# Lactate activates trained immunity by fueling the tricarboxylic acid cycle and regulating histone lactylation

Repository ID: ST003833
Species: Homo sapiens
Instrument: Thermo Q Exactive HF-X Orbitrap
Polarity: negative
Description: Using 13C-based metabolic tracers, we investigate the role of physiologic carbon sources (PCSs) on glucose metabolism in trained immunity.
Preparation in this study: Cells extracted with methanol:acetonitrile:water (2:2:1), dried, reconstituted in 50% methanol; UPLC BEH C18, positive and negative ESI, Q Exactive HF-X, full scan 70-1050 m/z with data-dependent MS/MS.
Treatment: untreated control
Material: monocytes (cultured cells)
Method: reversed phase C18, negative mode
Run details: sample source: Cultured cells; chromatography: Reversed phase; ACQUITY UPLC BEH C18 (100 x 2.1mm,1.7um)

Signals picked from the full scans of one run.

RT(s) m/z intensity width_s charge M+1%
35 522.009 1.9e4 2 - -
35 393.008 1.7e4 2 - -
35 400.994 1.4e4 2 - -
35 502.046 1.3e4 3 - -
35 443.021 1.1e4 3 - -
35 403.031 1.1e4 3 - -
35 395.089 8.7e3 3 - -
35 496.047 6.0e3 3 - -
35 482.836 5.0e3 2 - -
35 464.099 4.9e3 4 - -
35 510.034 4.8e3 3 - -
35 408.038 4.0e3 3 - -
35 492.023 3.1e3 3 - -
35 482.962 3.1e3 3 - -
35 423.049 3.0e3 3 - -
35 424.034 2.9e3 3 - -
35 390.992 2.6e3 2 - -
35 452.053 1.8e3 2 - -
35 463.995 1.4e4 2 - -
35 535.047 1.2e4 2 - -
35 405.029 1.0e4 2 1 27
35 552.020 1.0e4 2 - -
35 426.049 6.1e3 2 - -
35 443.054 5.6e3 3 - -
35 521.984 5.3e3 2 - -
35 398.034 3.3e3 2 - -
35 508.046 2.5e3 3 - -
35 405.127 2.3e3 3 - -
35 543.064 2.0e3 3 - -
36 426.012 1.2e4 2 - -
36 497.102 5.9e3 2 - -
36 415.013 4.9e3 2 - -
36 447.996 4.0e3 3 - -
36 449.064 3.9e3 2 - -
36 468.024 3.8e3 3 - -
36 432.038 3.5e3 3 - -
36 632.104 2.8e3 2 - -
36 557.053 2.8e3 4 - -
36 429.029 2.3e3 4 - -
36 433.050 2.3e3 2 - -
37 521.057 1.6e4 3 - -
37 604.108 9.2e3 3 - -
37 420.995 8.4e3 3 - -
38 408.993 1.8e4 8 - -
42 401.972 1.4e4 8 - -
44 492.859 1.9e4 6 - -
44 422.850 1.8e4 6 - -
44 560.847 1.7e4 6 - -
44 611.805 1.6e4 4 - -
44 532.922 1.1e4 6 - -
44 572.076 1.1e4 7 - -
44 506.790 1.1e4 4 - -
44 490.816 1.1e4 4 - -
44 504.983 9.7e3 4 - -
44 536.885 8.8e3 4 - -
45 502.843 1.9e4 4 - -
45 450.830 1.8e4 4 - -
45 454.798 1.4e4 4 - -
45 506.811 1.3e4 4 - -
45 404.863 8.9e3 2 - -
45 488.824 8.9e3 3 - -
45 486.809 5.6e3 3 - -
45 494.857 4.7e3 2 - -
45 570.772 6.8e3 3 - -
45 638.760 6.7e3 1 - -
45 420.837 6.2e3 3 - -
45 504.799 5.6e3 3 - -
45 470.835 5.3e3 3 - -
45 456.877 4.3e3 3 - -
45 402.848 3.3e3 2 - -
45 403.984 3.1e3 3 - -
45 612.151 2.8e3 7 - -
46 426.840 3.8e3 3 - -
47 399.011 4.5e3 12 - -
48 445.018 2.3e3 5 - -
50 462.068 1.9e3 9 - -
52 392.114 4.4e3 6 - -
56 426.212 2.6e3 6 1 27
56 392.120 1.8e3 4 - -
58 406.160 3.3e3 9 - -
61 414.044 2.1e3 3 - -
62 536.046 2.1e3 4 - -
62 441.069 3.8e3 8 - -
62 422.049 1.9e3 4 - -
63 403.007 2.5e3 17 - -
63 401.241 4.8e3 9 1 28
63 567.095 1.8e3 3 - -
63 486.104 1.8e3 4 - -
64 424.137 3.7e3 6 - -
64 432.026 3.1e3 4 - -
64 425.095 5.7e3 6 1 17
64 421.997 3.1e3 4 - -
64 414.071 3.0e3 6 - -
64 418.068 2.7e3 7 - -
64 522.059 2.0e3 4 - -
64 538.053 4.7e3 5 - -
64 477.142 3.3e3 7 - -
64 483.997 2.3e3 5 - -
65 561.007 2.4e3 5 - -
65 416.053 2.0e3 4 - -
65 393.062 3.8e3 6 - -
65 480.069 3.3e3 5 - -
66 493.018 3.9e3 4 - -
66 392.120 2.0e3 10 - -
66 408.972 1.8e3 4 - -
66 402.985 1.3e4 4 - -
66 509.013 8.2e3 2 - -
66 420.084 4.8e3 12 - -
66 540.054 2.9e3 5 - -
66 625.063 2.5e3 4 - -
66 392.956 2.3e3 4 - -
67 441.090 1.6e4 9 1 17
67 457.064 1.2e4 9 1 20
67 454.956 3.9e3 4 - -
67 419.108 3.0e3 8 - -
67 573.112 2.9e3 12 - -
67 519.032 2.7e3 6 - -
67 472.079 2.5e3 7 - -
67 423.031 2.0e3 12 - -
67 408.094 1.8e3 6 - -
67 571.005 2.6e3 6 - -
68 491.093 6.6e3 3 1 15
68 488.074 1.8e4 4 1 16
68 503.060 3.1e3 4 - -
68 399.110 1.8e3 7 - -
69 467.136 3.6e3 6 - -
69 470.154 2.2e3 4 - -
70 604.122 4.7e3 7 1 36
70 434.018 4.5e3 7 - -
70 395.096 3.1e3 6 - -
72 425.121 4.5e3 4 1 21
73 520.133 3.1e3 9 - -
74 478.115 1.5e4 6 - -
74 448.920 1.8e3 9 - -
74 420.109 2.0e3 8 - -
75 495.118 9.5e3 6 1 19
75 518.133 4.3e3 7 - -
75 425.014 4.2e3 8 - -
75 550.065 3.4e3 10 - -
75 479.118 3.0e3 6 - -
75 470.160 2.9e3 6 - -
75 428.077 2.0e3 6 - -
76 519.129 1.2e4 8 - -
76 511.144 8.4e3 6 1 22
76 494.122 2.8e3 4 - -
76 583.184 5.7e3 9 - -
76 432.114 1.8e3 11 - -
77 439.140 2.3e3 7 - -
77 452.088 4.4e3 12 1 23
77 586.203 3.5e3 8 1 31
77 429.095 3.3e3 11 - -
77 403.118 3.0e3 8 - -
77 413.079 1.9e3 10 - -
77 595.146 1.9e3 4 - -
78 491.066 3.0e3 3 - -
78 482.121 2.2e3 9 - -
78 488.110 3.6e3 5 - -
79 405.976 2.7e3 9 - -
81 498.094 4.3e3 14 1 22
86 495.174 1.8e3 7 - -
86 508.167 1.8e3 10 - -
87 429.156 1.9e4 9 - -
87 399.059 6.0e3 11 - -
87 493.174 1.9e3 9 - -
87 406.092 1.9e3 8 - -
87 527.111 1.8e3 7 - -
88 542.105 2.1e3 7 - -
88 478.033 1.9e3 12 - -
89 392.069 7.4e3 11 - -
89 444.204 6.4e3 6 - -
89 549.174 2.8e3 7 - -
89 532.133 1.8e3 6 - -
89 494.171 8.7e3 7 - -
89 430.159 3.3e3 7 1 22
89 540.104 3.1e3 9 - -
89 401.055 2.6e3 7 - -
89 611.109 2.0e3 10 - -
90 533.129 6.1e3 7 1 21
92 479.130 4.3e3 15 1 32
93 450.026 2.6e3 4 - -
94 461.988 4.3e3 13 - -
98 436.148 2.4e3 7 - -
100 507.059 2.2e3 6 - -
100 560.897 1.9e3 12 - -
102 562.922 2.8e3 19 - -
102 435.857 3.0e3 6 - -
103 418.970 3.0e3 13 - -
105 538.197 5.5e3 14 - -
105 450.026 4.3e3 18 - -
105 467.036 5.7e3 19 - -
106 434.987 4.8e3 26 - -
106 455.190 3.6e3 11 - -
107 530.211 2.6e3 14 - -
107 570.922 2.3e3 13 - -
107 466.039 2.1e3 13 - -
107 393.092 1.9e3 9 - -
107 455.124 1.8e3 10 - -
109 449.004 2.8e3 27 - -
109 429.082 5.9e3 23 - -
109 398.036 3.9e3 18 - -
